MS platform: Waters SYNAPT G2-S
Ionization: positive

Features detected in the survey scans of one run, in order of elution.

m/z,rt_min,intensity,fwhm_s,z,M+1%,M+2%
815.662,9.41,3.5e2,7,-,-,-
355.284,9.44,1.7e3,6,-,-,-
817.665,9.44,1.2e3,15,-,-,-
327.253,9.44,1.1e3,9,-,-,-
516.425,9.44,1.1e3,7,-,-,-
829.664,9.44,9.3e2,12,-,-,-
133.064,9.44,9.0e2,9,-,-,-
843.685,9.44,8.0e2,9,-,-,-
848.767,9.44,7.6e2,7,-,-,-
577.441,9.44,6.0e2,14,-,-,-
857.697,9.44,5.6e2,24,-,-,-
522.384,9.44,5.2e2,11,-,-,-
806.722,9.44,4.9e2,8,-,-,-
663.455,9.44,4.7e2,9,-,-,-
326.379,9.44,4.6e2,28,-,-,-
775.624,9.44,4.6e2,7,-,-,-
660.467,9.44,4.5e2,9,-,-,-
842.716,9.44,4.4e2,11,-,-,-
639.481,9.44,4.2e2,11,-,-,-
841.724,9.44,4.0e2,8,-,-,-
773.663,9.44,3.9e2,43,-,-,-
664.509,9.44,3.9e2,10,-,-,-
825.692,9.44,3.6e2,11,-,-,-
675.515,9.44,3.6e2,21,-,-,-
830.546,9.46,1.3e3,7,-,-,-
465.318,9.46,1.0e3,8,-,-,-
544.458,9.46,9.9e2,7,1,56,-
313.274,9.46,8.1e2,37,1,26,-
481.293,9.46,7.0e2,6,-,-,-
843.676,9.46,5.6e2,43,-,-,-
919.704,9.46,5.0e2,15,1,90,-
732.594,9.46,4.8e2,6,-,-,-
891.668,9.46,4.8e2,8,-,-,-
665.493,9.46,4.5e2,7,-,-,-
837.610,9.46,3.7e2,14,-,-,-
279.093,9.47,1.9e3,251,-,-,-
815.576,9.47,1.7e3,6,1,64,-
387.138,9.47,9.1e2,10,-,-,-
782.720,9.47,6.4e2,8,-,-,-
601.435,9.47,5.4e2,51,-,-,-
